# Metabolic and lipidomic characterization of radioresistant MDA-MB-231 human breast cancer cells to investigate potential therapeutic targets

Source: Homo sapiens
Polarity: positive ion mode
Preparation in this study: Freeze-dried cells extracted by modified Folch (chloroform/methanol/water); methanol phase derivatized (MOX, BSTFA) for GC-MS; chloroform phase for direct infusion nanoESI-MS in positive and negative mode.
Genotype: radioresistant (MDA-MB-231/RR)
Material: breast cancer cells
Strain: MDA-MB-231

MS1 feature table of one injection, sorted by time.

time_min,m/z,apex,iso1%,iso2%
0.68,985.9,2.7e4,-,-
0.68,776.6,2.5e4,-,-
0.68,623.3,2.3e4,-,-
0.68,1032.8,2.2e4,-,-
0.68,986.6,3.5e4,-,-
0.68,768.5,3.4e4,57,-
0.68,823.0,2.8e4,-,-
0.68,720.0,2.7e4,-,-
0.68,810.6,2.6e4,-,-
0.68,795.6,2.4e4,-,-
0.68,1089.9,2.0e4,-,-
0.68,749.0,1.9e4,-,-
0.68,1009.8,4.0e4,-,-
0.68,746.6,3.2e4,-,-
0.68,797.6,3.0e4,-,-
0.68,1042.6,2.6e4,-,-
0.68,806.9,2.2e4,81,-
0.68,584.6,3.2e4,-,-
0.68,592.0,2.5e4,-,-
0.68,876.5,2.4e4,-,-
0.69,832.8,2.7e4,-,-
0.69,790.6,2.2e4,-,-
0.69,1032.8,2.2e4,-,-
0.69,703.1,2.1e4,-,-
0.69,645.1,2.0e4,-,-
0.69,759.1,3.7e4,-,-
0.69,762.7,3.6e4,-,-
0.69,706.6,3.4e4,-,-
0.69,985.7,3.0e4,-,-
0.69,684.1,2.6e4,-,-
0.69,744.5,2.4e4,-,-
0.69,763.2,2.3e4,-,-
0.69,798.1,2.2e4,-,-
0.69,480.8,2.2e4,-,-
0.69,1008.4,2.1e4,-,-
0.69,817.7,3.0e4,-,-
0.69,896.8,2.9e4,56,-
0.69,810.8,2.9e4,-,-
0.69,799.1,2.6e4,-,-
0.69,792.3,2.3e4,-,-
0.69,623.7,2.1e4,-,-
0.69,1008.9,3.9e4,-,-
0.69,825.7,2.8e4,-,-
0.69,831.9,2.7e4,-,-
0.69,812.6,2.6e4,-,-
0.69,808.5,2.6e4,75,-
0.70,747.5,2.3e4,-,-
0.70,616.2,2.3e4,-,-
0.70,640.9,2.3e4,-,-
0.70,806.0,2.0e4,-,-
0.70,721.4,3.5e4,-,-
0.70,790.3,3.4e4,-,-
0.70,564.2,2.6e4,-,-
0.70,576.1,2.3e4,-,-
0.70,836.4,2.0e4,-,-
0.70,793.3,2.0e4,-,-
0.70,985.4,3.7e4,-,-
0.70,685.0,3.0e4,-,-
0.70,1039.3,2.5e4,-,-
0.70,612.3,2.3e4,-,-
0.70,799.4,3.4e4,-,-
0.70,814.9,3.1e4,-,-
0.70,718.6,3.1e4,-,-
0.70,985.1,3.0e4,-,-
0.70,777.1,2.3e4,-,-
0.70,797.6,3.5e4,-,-
0.70,821.0,3.4e4,-,-
0.70,817.5,3.4e4,-,-
0.70,832.6,3.2e4,80,-
0.70,827.4,2.3e4,-,-
0.70,686.0,2.2e4,-,-
0.70,825.0,2.1e4,-,-
0.70,782.1,2.0e4,-,-
0.71,578.4,3.2e4,-,-
0.71,579.7,2.7e4,-,-
0.71,627.1,2.5e4,-,-
0.71,562.7,2.2e4,-,-
0.71,756.5,1.9e4,-,-
0.71,790.0,3.2e4,-,-
0.71,1035.6,2.8e4,-,-
0.71,1037.0,2.8e4,-,-
0.71,821.5,2.5e4,-,-
0.71,734.2,2.1e4,-,-
0.71,831.8,2.0e4,-,-
0.71,823.6,2.1e4,-,-
0.71,1007.3,2.1e4,-,-
0.71,838.0,2.0e4,-,-
0.71,814.9,3.5e4,-,-
0.71,617.1,2.1e4,-,-
0.71,830.6,1.9e4,-,-
0.71,676.1,1.9e4,-,-
0.71,1036.4,3.2e4,-,-
0.71,832.6,3.2e4,-,-
0.71,593.3,2.9e4,-,-
0.71,609.1,2.5e4,-,-
0.71,615.1,2.3e4,-,-
0.71,1034.1,2.3e4,-,-
0.71,716.5,2.0e4,-,-
0.72,808.9,2.6e4,-,-
0.72,537.2,2.4e4,-,-
0.72,780.4,2.1e4,-,-
0.72,583.0,2.0e4,-,-
0.72,1168.1,2.0e4,-,-
0.72,812.8,2.0e4,-,-
0.72,600.5,1.9e4,-,-
0.72,734.6,3.3e4,-,-
0.72,774.8,2.9e4,-,-
0.72,687.7,2.1e4,-,-
0.72,897.3,2.0e4,-,-
0.72,746.6,3.1e4,-,-
0.72,798.5,2.9e4,-,-
0.72,830.8,2.0e4,-,-
0.72,822.5,2.7e4,-,-
0.72,1091.6,2.4e4,-,-
0.72,707.3,2.2e4,-,-
0.72,1170.6,2.1e4,-,-
0.72,985.5,3.3e4,-,-
0.72,1036.2,3.1e4,-,-
0.72,626.8,2.9e4,-,-
0.72,504.6,2.5e4,-,-
0.72,824.5,2.3e4,79,-
0.72,522.6,2.3e4,-,-
0.72,718.4,2.0e4,-,-
0.72,1044.9,2.0e4,-,-
0.72,614.0,2.0e4,-,-
0.73,608.3,3.1e4,-,-
0.73,593.4,3.0e4,-,-
0.73,750.3,2.0e4,-,-
0.73,732.1,3.3e4,-,-
0.73,744.2,3.1e4,-,-
0.73,607.8,3.0e4,-,-
0.73,703.4,2.9e4,-,-
0.73,833.5,2.6e4,-,-
0.73,834.0,2.5e4,-,-
0.73,677.0,2.2e4,-,-
0.73,598.3,2.0e4,-,-
0.73,1037.9,2.0e4,-,-
0.73,895.8,3.5e4,-,-
0.73,796.6,2.7e4,-,-
0.73,611.7,2.3e4,-,-
0.73,522.5,2.2e4,-,-
0.73,584.6,3.5e4,-,-
0.73,586.1,3.5e4,32,-
0.73,684.1,3.0e4,-,-
0.73,833.4,2.8e4,-,-
0.73,919.3,2.7e4,-,-
0.73,706.7,2.0e4,-,-
0.73,480.7,2.0e4,-,-
0.73,822.9,2.5e4,-,-
0.73,1014.8,2.4e4,-,-
0.73,576.0,2.3e4,-,-
0.73,640.0,2.2e4,-,-
0.73,590.7,2.1e4,-,-
0.74,895.4,4.1e4,-,-
0.74,897.6,2.5e4,-,-
0.74,686.8,2.0e4,-,-
0.74,719.3,2.3e4,-,-
0.74,808.2,2.2e4,-,-
0.74,780.4,2.2e4,-,-
0.74,821.6,2.0e4,-,-
0.74,592.2,2.0e4,-,-
0.74,735.5,2.8e4,-,-
0.74,1035.1,2.7e4,-,-
0.74,810.3,2.6e4,-,-
0.74,704.3,2.4e4,-,-
0.74,776.8,2.3e4,-,-
0.74,943.8,2.0e4,-,-
0.74,1042.0,2.0e4,-,-
0.74,835.4,2.0e4,-,-
0.74,730.6,2.1e4,-,-
0.74,782.6,3.9e4,-,-
0.74,532.2,3.8e4,-,-
0.74,1037.3,3.3e4,-,-
0.74,610.2,3.1e4,-,-
0.74,684.4,2.9e4,-,-
0.74,843.2,2.5e4,79,-
0.74,562.7,2.2e4,-,-
0.74,791.0,2.1e4,-,-
0.74,1057.7,2.0e4,-,-
0.75,815.0,2.8e4,-,-
0.75,832.5,2.7e4,-,-
0.75,733.8,2.5e4,-,-
0.75,615.0,2.4e4,-,-
0.75,772.7,2.2e4,-,-
0.75,811.7,2.2e4,-,-
0.75,671.3,2.0e4,-,-
0.75,810.2,2.0e4,-,-
0.75,797.8,2.8e4,-,-
0.75,641.2,2.4e4,-,-
0.75,612.9,2.4e4,64,-
0.75,626.5,2.2e4,-,-
0.75,831.2,2.0e4,-,-
0.75,720.4,4.2e4,54,-
0.75,594.7,4.0e4,-,-
0.75,768.5,3.0e4,-,-
0.75,1036.6,2.8e4,-,-
0.75,782.8,2.5e4,-,-
0.75,1015.6,2.4e4,-,-
0.75,1008.5,2.4e4,-,-
0.75,825.8,2.2e4,-,-
